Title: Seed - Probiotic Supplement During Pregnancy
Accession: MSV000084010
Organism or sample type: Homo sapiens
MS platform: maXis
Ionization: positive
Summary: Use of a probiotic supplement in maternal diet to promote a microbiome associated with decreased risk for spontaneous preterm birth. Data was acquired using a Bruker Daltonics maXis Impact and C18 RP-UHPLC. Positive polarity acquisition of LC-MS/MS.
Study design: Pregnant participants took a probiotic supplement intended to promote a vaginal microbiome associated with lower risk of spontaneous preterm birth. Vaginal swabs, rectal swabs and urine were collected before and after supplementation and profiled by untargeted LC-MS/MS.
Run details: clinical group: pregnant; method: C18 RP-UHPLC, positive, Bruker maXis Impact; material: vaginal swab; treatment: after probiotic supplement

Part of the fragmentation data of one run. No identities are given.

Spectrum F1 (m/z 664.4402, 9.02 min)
m/z;RelativeIntensity
311.2939;37
664.4384;999

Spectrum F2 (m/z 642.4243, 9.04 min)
m/z;RelativeIntensity
121.0122;26
283.2639;25
284.2711;26
639.4250;22
642.4235;999

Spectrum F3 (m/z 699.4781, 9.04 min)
m/z;RelativeIntensity
697.4772;37
699.4798;999

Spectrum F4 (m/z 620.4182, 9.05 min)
m/z;RelativeIntensity
269.9388;48
289.9444;52
331.9547;97
351.9586;60
353.9594;42
393.9723;163
413.9809;103
415.9742;136
455.9883;134
475.9956;190
477.9917;357
540.0079;999
541.0092;113
558.0176;309
620.4130;263

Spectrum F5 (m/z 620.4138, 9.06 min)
m/z;RelativeIntensity
269.9384;53
289.9445;74
291.9391;53
331.9550;121
351.9618;116
353.9535;52
393.9725;237
413.9775;143
415.9729;145
455.9898;200
457.9857;61
475.9951;225
477.9919;410
478.9880;51
540.0079;999
541.0115;92
558.0197;303
620.4132;253

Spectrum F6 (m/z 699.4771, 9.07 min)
m/z;RelativeIntensity
698.4753;40
698.9723;51
699.4783;999

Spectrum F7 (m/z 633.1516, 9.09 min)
m/z;RelativeIntensity
117.9624;7
224.0662;7
225.0632;13
267.0042;10
268.9995;9
281.0546;13
355.0700;11
356.0727;20
357.0671;26
358.0711;11
598.3954;12
598.8974;16
631.4589;11
633.1516;999

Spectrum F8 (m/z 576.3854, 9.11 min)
m/z;RelativeIntensity
184.8919;31
573.3868;41
576.3866;999

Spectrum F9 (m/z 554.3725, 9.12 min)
m/z;RelativeIntensity
550.6321;67
551.3378;20
551.3916;45
551.6326;429
552.3315;23
552.3920;38
552.6376;72
554.3726;999

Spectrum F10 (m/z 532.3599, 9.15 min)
m/z;RelativeIntensity
292.5054;39
532.3585;999

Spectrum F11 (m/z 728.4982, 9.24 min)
m/z;RelativeIntensity
184.0740;29
728.4979;999

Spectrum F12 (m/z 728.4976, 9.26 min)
m/z;RelativeIntensity
184.8892;28
337.1006;24
728.4979;999

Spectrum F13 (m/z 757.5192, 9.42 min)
m/z;RelativeIntensity
184.0748;164
337.1068;39
755.5363;47
757.5190;999

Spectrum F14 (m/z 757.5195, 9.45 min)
m/z;RelativeIntensity
184.0736;28
184.8902;19
757.5209;999

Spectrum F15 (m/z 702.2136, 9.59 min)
m/z;RelativeIntensity
73.0484;94
147.0674;93
223.0656;372
225.0439;167
267.0002;152
281.0519;397
285.0118;181
299.0648;352
341.0191;156
342.0238;124
355.0703;999
356.0691;276
357.0702;232
359.0281;259
360.0254;92
371.1049;208
372.1055;125
429.0840;189

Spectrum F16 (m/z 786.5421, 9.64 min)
m/z;RelativeIntensity
184.0732;310
284.8136;44
786.5408;999

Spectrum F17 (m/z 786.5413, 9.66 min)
m/z;RelativeIntensity
80.9495;17
184.0730;151
365.1372;11
784.5707;12
786.5430;999

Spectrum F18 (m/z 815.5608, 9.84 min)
m/z;RelativeIntensity
184.0755;40
815.5602;999

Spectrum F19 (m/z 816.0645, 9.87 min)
m/z;RelativeIntensity
184.0738;28
190.9008;16
284.8199;16
814.5544;76
816.0606;999

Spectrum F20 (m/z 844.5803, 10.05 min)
m/z;RelativeIntensity
190.9022;35
783.2016;25
844.5836;999

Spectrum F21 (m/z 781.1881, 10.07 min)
m/z;RelativeIntensity
223.0642;35
224.0679;14
225.0508;13
281.0480;25
282.0513;11
283.0479;10
285.0071;16
297.0801;12
299.0679;31
355.0689;57
356.0740;32
357.0702;38
358.0631;18
359.0295;12
361.0310;13
371.1016;15
372.1040;13
781.1885;999

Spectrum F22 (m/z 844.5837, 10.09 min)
m/z;RelativeIntensity
337.1094;16
844.5820;999

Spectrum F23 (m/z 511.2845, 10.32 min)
m/z;RelativeIntensity
142.9396;999
160.9476;56
316.7916;83
318.7943;269
363.7884;80
379.7946;51
381.8008;80
408.7861;142
453.7863;48

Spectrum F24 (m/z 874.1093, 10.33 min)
m/z;RelativeIntensity
190.9016;37
679.4748;18
872.5940;69
874.1041;999

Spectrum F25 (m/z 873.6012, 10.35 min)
m/z;RelativeIntensity
872.6088;83
873.1001;53
873.2865;22
873.6019;999
874.0237;30

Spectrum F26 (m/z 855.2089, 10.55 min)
m/z;RelativeIntensity
223.0633;71
281.0530;69
282.0521;47
286.0093;46
299.0636;71
342.0234;52
355.0701;285
356.0722;143
357.0661;171
358.0735;54
359.0266;47
361.0273;53
371.1024;78
372.1000;62
373.1038;54
431.0922;66
432.0890;51
855.2089;999

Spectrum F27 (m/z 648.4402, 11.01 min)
m/z;RelativeIntensity
647.4359;51
647.7910;56
648.1042;999
648.4405;936
648.7729;459

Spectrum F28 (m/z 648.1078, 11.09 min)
m/z;RelativeIntensity
115.9646;36
117.9627;24
157.1035;18
337.1028;38
429.2834;19
645.4211;20
648.1068;999

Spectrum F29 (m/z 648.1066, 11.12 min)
m/z;RelativeIntensity
117.9602;16
190.9054;16
648.1058;999

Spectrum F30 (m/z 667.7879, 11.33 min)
m/z;RelativeIntensity
609.3450;21
667.7899;999

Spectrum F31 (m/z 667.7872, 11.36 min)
m/z;RelativeIntensity
129.9882;19
311.2913;10
438.2883;14
648.1077;9
648.4470;10
667.7888;999

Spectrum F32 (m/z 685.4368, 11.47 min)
m/z;RelativeIntensity
685.4370;999

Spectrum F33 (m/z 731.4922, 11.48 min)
m/z;RelativeIntensity
69.0453;55
80.9481;40
686.4446;172
687.4407;999
688.4460;170
689.4438;44

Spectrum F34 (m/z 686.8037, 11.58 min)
m/z;RelativeIntensity
90.9778;65
107.9670;44
129.9883;44
132.9873;64
135.0061;44
158.9657;43
218.9221;53
226.9512;47
686.8024;999

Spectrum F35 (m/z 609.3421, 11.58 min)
m/z;RelativeIntensity
107.9656;63
135.0058;54
184.8891;57
200.9508;45
607.3237;508
607.5332;58
609.3398;999
